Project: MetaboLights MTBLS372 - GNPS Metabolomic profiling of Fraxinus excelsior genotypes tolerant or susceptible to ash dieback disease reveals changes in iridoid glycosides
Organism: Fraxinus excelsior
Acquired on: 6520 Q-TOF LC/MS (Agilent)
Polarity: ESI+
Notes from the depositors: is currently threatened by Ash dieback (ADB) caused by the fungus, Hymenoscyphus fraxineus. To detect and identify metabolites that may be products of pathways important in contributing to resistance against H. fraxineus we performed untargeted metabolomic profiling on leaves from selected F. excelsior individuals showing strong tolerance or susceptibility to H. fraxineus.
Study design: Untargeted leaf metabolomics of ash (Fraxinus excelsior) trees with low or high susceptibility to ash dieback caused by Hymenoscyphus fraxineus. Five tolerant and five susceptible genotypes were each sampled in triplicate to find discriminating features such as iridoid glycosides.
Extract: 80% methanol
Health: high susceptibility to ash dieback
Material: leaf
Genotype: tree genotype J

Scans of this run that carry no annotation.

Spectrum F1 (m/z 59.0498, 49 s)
59.0503(100)
43.0541(24)
43.0178(11)
41.0401(8)
40.4940(7)
48.5116(2)
40.9642(1)
43.1001(1)
44.2442(1)
44.0221(1)

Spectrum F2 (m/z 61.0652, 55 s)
43.0569(100)
41.0372(35)
44.0569(23)
45.0368(16)
43.0982(11)
43.1509(7)
44.0922(7)
43.1123(6)
45.0693(5)
54.4648(5)

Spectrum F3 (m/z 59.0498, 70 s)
59.0500(100)
40.4946(15)
41.0385(14)
43.0529(10)
57.0317(5)
42.0402(3)
41.3505(1)

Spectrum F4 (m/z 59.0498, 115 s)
59.0492(100)
41.0382(12)
43.0552(11)
44.0198(11)
40.4967(10)
42.0329(8)
40.5546(2)
44.0652(1)

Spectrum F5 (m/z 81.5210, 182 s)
42.0350(100)
43.0546(9)
43.0197(5)
61.0077(4)
40.9722(4)
41.0391(4)
53.0199(3)

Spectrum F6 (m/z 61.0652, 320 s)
43.0549(100)
41.0407(74)
40.4954(67)
45.0311(18)
44.0101(12)
41.8098(7)
41.0950(5)

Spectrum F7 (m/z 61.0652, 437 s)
43.0507(100)
40.4893(43)
41.0336(27)
41.2180(7)
42.6824(6)
43.0917(5)
40.5436(4)
41.7777(4)
53.9116(4)

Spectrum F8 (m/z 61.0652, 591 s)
43.0540(100)
44.0552(17)
41.0362(8)
45.9396(7)
55.3271(6)
43.7640(4)
40.4943(4)
44.0820(4)
48.5722(4)

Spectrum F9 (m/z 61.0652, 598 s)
43.0552(100)
41.0388(57)
40.4941(31)
42.4942(15)
44.0569(10)
42.9665(5)
42.5257(4)
54.0768(4)
40.5527(4)
44.7503(4)

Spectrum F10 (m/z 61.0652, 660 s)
43.0527(100)
44.0565(47)
42.0380(30)
49.6371(18)
54.9865(17)
43.2795(10)
41.0408(8)
43.0871(6)
43.3669(5)

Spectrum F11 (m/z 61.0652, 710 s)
43.0543(100)
40.4929(65)
49.0013(10)
49.0161(8)
44.0573(6)
44.0147(5)
43.1145(4)
43.4105(3)
45.5220(3)
42.7112(2)

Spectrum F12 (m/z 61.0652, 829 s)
43.0546(100)
53.6108(9)
43.1516(8)
44.6968(6)
43.1111(6)

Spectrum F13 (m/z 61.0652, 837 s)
43.0544(100)
42.4897(30)
40.4974(15)
43.0978(6)
52.5015(5)
43.2440(5)

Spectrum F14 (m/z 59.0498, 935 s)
59.0500(100)
40.4947(17)
41.0391(11)
43.0540(6)
40.5490(1)
42.0358(1)
45.0721(1)

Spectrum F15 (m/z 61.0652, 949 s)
43.0534(100)
41.0371(61)
40.4928(26)
43.0892(17)
43.1137(4)
46.2549(4)

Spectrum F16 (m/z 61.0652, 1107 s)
43.0547(100)
44.0120(20)
40.4921(11)
41.0401(9)
50.5093(3)

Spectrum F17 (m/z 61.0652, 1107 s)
43.0551(100)
40.4943(31)
41.0402(21)
44.0177(17)
44.3092(8)
43.0974(8)
43.1142(6)
55.9387(6)
49.0045(5)
43.7415(3)

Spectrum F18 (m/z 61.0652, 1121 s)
43.0551(100)
49.0040(19)
44.7751(11)
40.5001(7)
41.0465(7)
43.6490(7)
57.8231(5)
52.5123(3)
44.8100(3)
51.7146(3)

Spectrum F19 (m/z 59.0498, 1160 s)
59.0499(100)
40.4922(17)
41.0374(12)
43.0557(7)
43.0173(5)
42.0384(4)
42.4978(2)
43.0808(1)

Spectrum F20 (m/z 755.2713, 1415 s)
755.2703(100)
515.2020(7)
513.1897(3)
105.0643(3)
165.0478(2)
325.0680(2)
516.2062(2)
575.1896(1)
257.1323(1)
531.1508(1)

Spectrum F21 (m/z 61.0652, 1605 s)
43.0540(100)
42.0081(20)
41.0364(20)
40.4924(15)
42.4957(15)
42.0295(10)
40.5326(6)
54.0034(5)
54.2148(4)
43.1382(4)

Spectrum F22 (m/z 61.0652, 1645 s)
43.0536(100)
40.4946(26)
41.0403(12)
41.0739(6)
44.0855(4)

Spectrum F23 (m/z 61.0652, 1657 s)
41.0377(100)
40.4930(68)
43.0572(33)
44.0549(12)
42.3050(12)
41.6258(5)
58.5653(5)
43.1032(5)

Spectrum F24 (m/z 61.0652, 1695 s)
43.0543(100)
40.4938(38)
56.9690(20)
41.0379(14)
40.5170(7)
57.0168(5)
43.1451(5)
47.0698(4)
43.7465(4)

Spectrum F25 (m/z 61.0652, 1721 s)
43.0564(100)
41.0360(38)
42.1818(16)
44.8113(10)
43.1282(9)
41.0593(9)
46.3557(5)
43.3960(5)
51.5391(5)

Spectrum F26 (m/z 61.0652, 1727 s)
43.0538(100)
41.0382(23)
41.1940(14)
40.4960(10)
44.0139(8)
57.0780(7)
43.1295(3)

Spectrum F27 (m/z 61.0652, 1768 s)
43.0538(100)
40.4948(34)
49.9905(22)
43.4743(6)
50.1051(4)
43.0895(4)

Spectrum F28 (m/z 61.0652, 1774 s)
40.4924(100)
43.0543(97)
41.0406(88)
44.0098(7)
40.5373(7)
41.0880(6)
41.2535(6)

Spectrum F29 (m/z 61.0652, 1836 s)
43.0553(100)
40.4945(60)
49.7791(4)

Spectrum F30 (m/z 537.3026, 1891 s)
537.3034(100)
375.2502(2)
57.0739(1)
534.5803(1)
259.0812(1)

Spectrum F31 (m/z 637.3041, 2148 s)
581.3580(100)
582.3592(31)
581.2417(30)
547.3367(19)
533.3197(16)
525.1795(14)
582.2414(11)
475.2846(10)
489.2997(9)
548.3383(7)

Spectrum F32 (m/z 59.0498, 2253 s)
59.0488(100)
43.0187(58)
44.0227(25)
42.0333(22)
41.0349(13)
42.0599(4)
41.0556(3)
53.7976(3)
43.0774(3)
44.4126(2)

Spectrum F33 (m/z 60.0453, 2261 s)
60.0453(100)
43.0174(61)
43.0528(23)
42.0350(14)
45.0328(9)
43.2450(4)
43.1085(2)
44.4285(2)
43.1547(2)
42.1241(2)

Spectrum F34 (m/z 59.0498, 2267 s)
43.0184(100)
59.0500(85)
41.0375(33)
43.0545(23)
43.2677(5)
43.0995(2)
44.6510(2)
41.0702(2)

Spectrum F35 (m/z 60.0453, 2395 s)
60.0454(100)
43.0175(58)
43.0521(21)
42.0349(8)
41.0403(7)
43.0760(4)
44.5232(2)
43.5793(2)
50.2729(2)
43.4869(2)
